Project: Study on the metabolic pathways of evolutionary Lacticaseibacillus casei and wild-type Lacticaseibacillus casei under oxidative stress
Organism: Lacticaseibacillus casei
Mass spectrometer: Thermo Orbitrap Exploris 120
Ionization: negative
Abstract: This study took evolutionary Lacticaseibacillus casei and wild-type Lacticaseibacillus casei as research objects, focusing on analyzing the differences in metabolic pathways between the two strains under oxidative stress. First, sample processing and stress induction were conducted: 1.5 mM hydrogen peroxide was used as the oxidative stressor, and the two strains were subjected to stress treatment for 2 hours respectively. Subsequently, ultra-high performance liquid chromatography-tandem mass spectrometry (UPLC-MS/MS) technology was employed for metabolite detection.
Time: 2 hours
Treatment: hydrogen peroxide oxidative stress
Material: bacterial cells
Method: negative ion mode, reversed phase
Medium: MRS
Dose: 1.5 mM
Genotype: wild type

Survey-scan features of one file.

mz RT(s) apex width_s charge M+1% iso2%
819.4383 207 1.3e6 2 1 46 -
429.2359 207 8.4e5 4 1 27 -
72.2657 207 7.4e5 1 - - -
350.1724 207 6.7e5 2 - - -
383.1934 207 6.6e5 3 - - -
330.1100 207 5.8e5 3 - - -
300.1568 207 5.2e5 2 - - -
220.0618 207 4.7e5 2 - - -
649.7882 207 2.4e6 2 2 70 -
190.0875 207 1.2e6 2 1 13 -
287.1252 207 1.1e6 3 - - -
440.2520 207 1.0e6 3 1 28 -
638.2820 207 8.7e5 2 1 36 -
173.0934 207 8.3e5 2 - - -
519.2672 207 6.7e5 4 - - -
801.3911 207 5.0e5 3 - - -
389.1835 207 5.0e5 2 - - -
954.9595 207 4.0e5 1 - - -
770.4071 208 1.9e6 3 1 44 -
280.1194 208 1.7e6 2 1 18 -
541.2999 208 1.5e6 4 1 22 -
754.4126 208 1.1e6 2 1 39 -
172.0770 208 1.0e6 2 - - -
454.2676 208 9.5e5 4 1 23 -
724.3177 208 8.3e5 2 1 43 -
480.2834 208 8.3e5 2 1 28 -
686.3673 208 6.1e5 2 1 47 47
646.2570 208 5.6e5 3 - - -
659.3094 208 5.5e5 2 1 38 -
478.2422 208 5.2e5 3 - - -
606.7641 208 5.0e5 2 2 72 -
585.2676 208 4.9e5 2 1 53 -
604.2384 208 4.2e5 2 - - -
397.2460 208 2.9e6 3 1 20 -
259.1302 208 2.9e6 2 1 13 -
215.1039 208 1.9e6 2 1 10 -
229.1196 208 1.1e6 5 - - -
399.1889 208 9.8e5 2 1 17 -
334.1177 208 6.8e5 2 - - -
518.2625 208 6.4e5 2 - - -
525.2326 208 5.4e5 3 - - -
272.1620 208 5.1e5 3 - - -
564.2319 208 5.0e5 4 1 41 -
247.0727 208 6.7e5 3 - - -
302.1516 208 5.6e5 2 - - -
427.2565 208 4.6e5 3 - - -
243.0989 208 4.2e5 6 - - -
511.2892 208 3.1e6 2 1 26 -
715.2794 208 2.3e6 2 1 36 13
525.3049 208 1.1e6 2 1 25 -
501.2570 208 8.1e5 3 - - -
413.2408 208 4.9e5 4 - - -
691.3427 209 1.5e6 2 1 40 -
243.1717 209 8.6e5 2 - - -
479.2151 209 7.8e5 2 1 27 -
588.7462 209 7.7e5 2 - - -
197.0934 209 7.0e5 2 - - -
633.2905 209 5.6e5 2 - - -
645.2751 209 5.4e5 2 - - -
882.3554 209 4.5e5 2 1 58 -
358.1775 209 4.1e5 3 - - -
202.0723 209 1.5e6 3 - - -
567.2792 209 1.4e6 2 1 28 -
300.0993 209 1.2e6 2 1 32 -
364.1880 209 4.4e5 3 - - -
305.0704 209 2.8e6 3 1 15 4
207.0301 209 2.6e6 2 1 15 -
169.9919 209 2.2e6 2 - - -
275.1040 209 1.6e6 2 1 19 -
772.3811 209 9.5e5 2 2 86 -
126.0020 209 7.7e5 2 - - -
225.0408 209 6.4e5 2 - - -
197.1297 209 5.7e5 2 - - -
603.2872 209 4.7e5 4 1 27 28
321.1098 209 4.0e5 2 - - -
483.2466 210 2.7e6 2 1 26 -
634.2569 210 1.7e6 4 1 41 15
277.0964 210 1.2e6 2 - - -
342.1673 210 1.0e6 2 - - -
844.4348 210 5.7e5 2 1 53 -
642.3482 210 5.1e5 2 - - -
771.3951 210 4.2e5 2 - - -
721.3178 210 2.4e6 3 1 39 13
356.0989 210 1.8e6 2 1 17 -
915.4234 210 7.7e5 3 1 54 25
508.2414 210 5.6e5 3 - - -
307.0857 210 4.1e5 2 - - -
279.0931 210 4.0e5 2 - - -
130.0875 210 1.0e6 3 - - -
542.2476 210 8.1e5 2 1 22 -
563.2928 210 4.7e5 4 - - -
173.0934 210 1.3e6 2 - - -
770.3594 210 6.0e5 2 - - -
492.2577 210 5.2e5 3 - - -
257.1146 210 4.8e5 3 - - -
136.0406 210 4.5e5 2 - - -
858.4018 211 2.7e6 3 1 50 14
320.1620 211 1.8e6 2 1 19 -
328.2246 211 1.6e6 3 1 18 -
439.2207 211 1.4e6 2 1 20 -
427.2198 211 8.7e5 3 1 21 -
300.1358 211 7.2e5 4 - - -
565.2633 211 6.4e5 3 1 29 -
482.2988 211 6.2e5 2 1 30 -
448.2312 211 5.2e5 3 - - -
535.2408 211 5.0e5 2 1 34 -
491.1792 211 4.9e5 3 - - -
705.3945 211 4.7e5 2 - - -
326.1726 211 2.4e6 2 1 16 -
674.3168 211 1.7e6 2 1 30 -
362.1493 211 9.2e5 2 - - -
75.8204 211 6.7e5 2 - - -
334.1776 211 5.4e5 2 - - -
364.2013 211 5.2e5 2 - - -
406.1390 211 4.9e5 2 - - -
892.4552 211 2.2e6 2 2 98 -
178.0512 211 1.4e6 2 - - -
385.2465 211 4.6e5 2 - - -
357.2145 212 1.5e6 4 - - -
304.1042 212 1.1e6 7 - - -
573.2898 212 7.7e5 2 1 23 -
344.1829 212 6.5e5 2 - - -
70.3700 212 4.7e5 3 - - -
362.1359 212 4.5e5 2 - - -
647.3137 212 4.4e5 4 1 37 -
462.2466 212 4.2e5 4 - - -
589.2645 212 4.1e5 2 - - -
723.3695 212 4.0e5 2 - - -
258.1099 212 3.9e5 3 - - -
315.1202 212 2.5e6 4 1 13 -
415.1994 212 5.7e5 3 1 24 -
584.2133 212 5.2e5 2 1 37 35
358.1986 212 2.1e6 4 1 18 -
589.2381 212 1.1e6 3 2 61 -
371.2303 212 8.1e5 6 1 23 -
378.1673 212 7.6e5 2 - - -
366.1804 212 5.7e5 2 - - -
421.2094 212 4.5e5 3 - - -
626.3526 212 2.1e6 2 1 32 -
441.2360 212 1.6e6 3 1 21 -
652.3687 212 7.3e5 4 - - -
233.0571 212 6.6e5 3 - - -
392.1830 212 5.9e5 3 1 33 -
340.2244 212 5.2e5 2 - - -
83.7095 212 4.9e5 2 - - -
204.9725 212 4.3e5 3 - - -
657.3264 213 2.5e6 3 1 42 8
884.4571 213 1.7e6 3 2 91 -
202.9755 213 1.3e6 3 - - -
344.2192 213 1.3e6 5 1 18 -
404.1468 213 9.1e5 2 1 22 -
577.2641 213 8.6e5 2 1 24 37
696.3466 213 5.3e5 2 2 85 -
751.4370 213 4.6e5 2 1 52 -
464.2255 213 4.6e5 3 - - -
673.3416 213 6.3e5 2 1 41 -
452.2157 213 6.1e5 4 - - -
350.1853 213 5.2e5 3 - - -
672.3372 213 4.1e5 4 - - -
675.2644 213 4.0e5 2 - - -
602.3073 213 7.0e5 3 1 39 -
556.3375 213 6.3e5 1 - - -
342.2400 213 6.2e5 2 - - -
336.1699 213 6.1e5 4 - - -
273.0883 213 4.9e5 2 - - -
756.3340 213 4.6e5 2 - - -
304.1154 213 1.3e6 2 - - -
197.1298 213 1.2e6 2 - - -
390.1310 213 1.0e6 3 1 26 -
598.2159 213 9.2e5 3 - - -
819.3727 213 9.0e5 3 1 61 26
188.0930 213 8.9e5 2 - - -
542.3210 213 7.8e5 2 1 30 -
242.1169 213 5.8e5 3 - - -
470.2625 214 2.7e6 4 1 26 -
431.2303 214 2.3e6 2 1 23 -
400.2091 214 2.0e6 2 1 17 -
275.1040 214 7.4e5 2 - - -
667.4035 214 6.4e5 1 1 30 -
567.3155 214 4.9e5 5 - - -
471.2450 214 4.8e5 2 - - -
580.2990 214 4.2e5 2 - - -
766.3753 214 2.4e6 2 2 69 -
332.1256 214 1.8e6 4 - - -
473.2260 214 1.2e6 3 1 31 -
562.2525 214 7.9e5 2 1 28 -
737.3486 214 4.8e5 4 1 45 -
468.2829 214 4.4e5 3 - - -
908.4772 214 4.1e5 1 - - -
279.1114 214 3.9e5 3 - - -
372.2142 214 3.3e6 3 1 16 -
293.1146 214 2.2e6 2 1 16 -
229.1560 214 1.2e6 2 1 13 -
74.0391 214 9.0e5 2 - - -
391.1981 214 8.4e5 2 - - -
537.2688 214 5.9e5 2 - - -
559.2169 214 5.3e5 3 - - -
611.2578 214 5.3e5 2 1 29 -
321.1097 214 5.1e5 3 - - -
435.2251 214 4.2e5 2 - - -
227.0134 215 2.2e6 2 1 7 -
243.1353 215 1.4e6 3 1 14 -
684.3862 215 1.2e6 2 1 36 -
376.1516 215 4.0e5 5 - - -
751.3645 215 1.8e6 2 1 37 -
356.1829 215 1.0e6 3 1 16 -
525.3047 215 9.8e5 2 1 23 -
819.4273 215 4.8e5 3 1 43 -
651.2998 215 4.7e5 2 1 43 -
491.2154 215 2.9e6 2 1 29 -
621.2905 215 2.0e6 2 1 27 27
645.2896 215 1.4e6 3 1 35 -
771.3688 215 1.1e6 2 1 41 -
417.2147 215 9.1e5 3 1 30 -
527.1919 215 6.3e5 2 - - -
480.2831 215 6.3e5 2 1 30 -
230.0673 215 4.9e5 2 - - -
157.0508 215 4.7e5 2 - - -
667.8351 215 4.3e5 2 1 46 -
440.2152 215 4.1e5 3 - - -
249.0883 215 1.2e6 2 1 15 -
404.1467 215 7.9e5 2 1 18 -
650.2511 215 7.5e5 4 1 40 -
409.2095 215 7.0e5 4 1 24 -
631.3202 215 6.8e5 2 - - -
461.1682 216 3.0e6 4 1 23 -
735.3676 216 3.9e5 4 - - -
277.1561 216 3.0e6 2 1 15 -
478.2311 216 1.6e6 2 1 22 -
372.1781 216 5.8e5 2 - - -
515.2714 216 4.5e5 2 - - -
836.4323 216 2.8e6 3 1 46 14
488.2521 216 1.0e6 2 - - -
484.2418 216 4.5e5 3 - - -
514.2890 216 4.3e5 2 - - -
525.2490 217 1.7e6 2 1 32 35
581.2952 217 1.5e6 2 1 27 19
603.2794 217 8.0e5 2 1 38 -
715.2830 217 6.9e5 2 1 33 -
153.0194 217 6.4e5 2 - - -
869.4617 217 5.3e5 3 1 47 -
391.2099 217 2.3e6 2 1 18 -
378.2168 217 1.3e6 3 1 21 30
482.2139 217 6.4e5 2 1 35 -
565.1207 217 5.5e5 3 - - -
406.1988 217 5.0e5 8 - - -
736.3902 217 2.7e6 3 1 43 10
342.2399 217 2.7e6 3 1 18 -
186.1137 217 2.1e6 2 1 9 -
362.2087 217 8.0e5 2 1 22 -
194.0460 217 6.9e5 2 1 20 -
346.1410 217 4.6e5 3 1 25 -
665.3156 217 2.1e6 2 1 33 37
675.3457 217 1.8e6 2 1 34 9
423.2252 217 1.3e6 2 1 21 -
236.0566 217 1.1e6 3 1 16 -
250.0723 217 7.4e5 3 - - -
263.1040 217 5.9e5 2 - - -
454.2312 217 5.0e5 4 - - -
492.2576 217 5.0e5 3 - - -
592.2420 217 4.7e5 2 - - -
602.2108 217 4.0e5 2 - - -
245.1145 218 5.3e5 5 - - -
640.3320 218 4.7e5 2 - - -
592.7359 218 4.6e5 2 2 52 -
383.1939 218 4.0e5 7 - - -
317.1720 218 1.0e6 2 - - -
913.4878 218 9.5e5 3 1 42 -
561.2782 218 7.6e5 3 1 31 -
257.1509 218 6.4e5 2 - - -
527.2259 218 6.0e5 2 1 39 -
512.2372 218 5.1e5 3 1 33 -
427.2564 218 4.7e5 3 - - -
556.2630 218 4.0e5 7 - - -
338.0885 218 1.3e6 2 1 14 -
227.1039 218 9.4e5 2 - - -
615.3156 218 8.5e5 2 1 38 -
560.2731 218 5.8e5 3 - - -
411.2254 218 4.1e5 3 - - -
601.3000 219 1.5e6 2 1 36 -
566.7516 219 5.9e5 3 2 51 -
526.3257 219 4.4e5 2 1 38 -
625.3219 219 1.7e6 2 1 30 27
618.2789 219 9.3e5 2 1 34 -
755.3972 219 8.2e5 2 1 41 -
244.0829 219 7.3e5 3 - - -
883.4481 219 5.5e5 3 2 81 -
559.2985 219 5.0e5 2 1 32 -
471.2830 219 4.9e5 3 1 25 -
641.2981 219 4.9e5 2 - - -
522.3303 219 4.1e5 3 - - -
174.0774 219 2.5e6 2 1 8 -
656.2984 219 2.3e6 2 2 71 -
207.0778 219 1.3e6 2 1 12 -
164.0719 219 8.6e5 2 - - -
519.2106 219 6.5e5 3 1 26 -
709.3433 219 2.6e6 2 1 33 34
212.0930 219 1.5e6 2 1 14 -
411.2615 219 5.7e5 2 - - -
348.1930 219 5.3e5 5 - - -
334.1775 220 2.4e6 4 1 18 -
657.3278 220 1.8e6 3 1 36 9
202.1087 220 1.6e6 2 1 10 -
225.1135 220 1.6e6 2 1 11 -
551.2844 220 1.5e6 3 1 23 -
957.5141 220 1.4e6 3 1 47 19
397.2459 220 1.2e6 7 - - -
311.0808 220 1.1e6 2 1 18 37
551.2158 220 7.9e5 2 1 42 -
828.4004 220 7.3e5 2 1 42 -
629.3312 220 4.8e5 2 1 40 -
723.3330 220 4.4e5 2 1 42 -
616.2455 220 2.7e6 4 1 36 10
671.3036 220 4.1e5 2 2 54 -
390.1673 220 1.0e6 3 1 22 -
192.0668 220 7.9e5 2 - - -
597.2901 220 5.3e5 4 - - -
648.3017 220 5.3e5 2 2 61 -
718.3685 220 4.0e5 3 - - -
900.4486 220 2.4e6 2 1 55 16
392.1830 220 2.1e6 3 1 22 -
679.3767 220 9.7e5 2 1 29 -
364.1880 220 8.9e5 5 - - -
669.3479 221 1.8e6 2 1 38 43
455.2152 221 1.7e6 3 1 17 -
530.2395 221 1.3e6 2 1 30 38
497.3352 221 1.2e6 2 1 33 -
378.2034 221 6.1e5 2 1 22 -
514.3254 221 5.2e5 2 1 29 -
753.3695 221 2.8e6 2 1 35 37
85.0659 221 1.0e6 2 - - -
222.0773 221 1.0e6 2 - - -
431.2302 221 8.5e5 4 1 26 -
199.0588 221 7.1e5 2 - - -
255.9363 221 4.9e5 3 - - -
699.3217 221 4.0e5 2 1 39 -
215.1039 221 3.9e5 3 - - -
849.4715 221 1.2e6 2 1 36 -
918.4475 221 9.0e5 2 1 45 -
266.1148 221 6.6e5 2 - - -
304.1769 222 4.0e5 1 - - -
130.0874 222 1.3e6 2 - - -
437.2772 222 6.3e5 6 1 28 -
652.3318 222 6.2e5 3 1 37 -
713.3736 222 3.1e6 3 1 38 24
376.1645 222 2.7e6 5 - - -
374.2085 222 1.8e6 4 1 23 -
255.1352 222 9.5e5 4 1 16 -
272.1253 222 5.3e5 3 - - -
178.0511 222 4.9e5 2 - - -
723.4028 222 1.6e6 2 1 35 -
397.2096 222 9.7e5 5 1 24 -
539.2642 222 6.5e5 2 1 57 39
927.5022 222 4.8e5 3 1 46 -
797.3952 223 2.0e6 2 1 45 42
637.2270 223 1.2e6 3 1 32 -
477.2356 223 4.8e5 2 - - -
524.2734 223 4.8e5 4 - - -
316.1670 223 4.4e5 2 - - -
552.3005 223 4.2e5 4 1 37 -
250.1086 223 4.1e5 2 - - -
372.1565 223 3.3e6 2 1 18 -
121.0295 223 3.2e6 2 1 8 -
356.2554 223 9.0e5 2 1 24 -
376.2244 223 8.7e5 2 1 21 -
189.0769 223 7.6e5 3 - - -
763.4712 223 7.1e5 2 1 41 -
976.5488 223 5.1e5 3 1 47 -
258.1097 223 4.4e5 2 - - -
298.1299 223 4.4e5 2 - - -
101.0244 223 1.5e6 7 - - -
390.1671 223 1.0e6 2 1 20 -
195.0776 223 9.3e5 2 - - -
439.2930 223 6.2e5 5 - - -
483.2460 223 6.0e5 2 - - -
131.0351 223 5.7e5 82 - - -
565.2996 223 5.2e5 3 - - -
392.2322 223 5.1e5 3 - - -
732.3957 223 4.1e5 3 - - -
261.0881 223 3.9e5 2 - - -
685.3189 224 2.3e6 2 2 72 -
488.2628 224 1.1e6 2 - - -
130.0510 224 8.9e5 3 - - -
243.0988 224 6.0e5 4 - - -
767.4290 224 2.4e6 2 1 33 11
455.2513 224 1.7e6 2 1 26 -
641.2917 224 1.4e6 2 2 69 -
585.3048 224 1.3e6 2 1 31 -
84.0444 224 1.1e6 2 - - -
792.3712 224 7.8e5 2 1 62 46
206.0824 224 5.5e5 2 - - -
84.1559 224 4.7e5 2 - - -
203.0020 224 4.0e5 2 - - -
368.1615 224 3.9e5 3 - - -
812.4422 224 2.9e6 2 1 42 14
625.3362 224 2.4e6 3 1 37 8
841.4219 224 1.5e6 2 1 41 45
575.2714 224 1.5e6 2 2 52 -
201.0882 224 1.2e6 3 1 10 13
971.5290 224 6.7e5 3 1 55 -
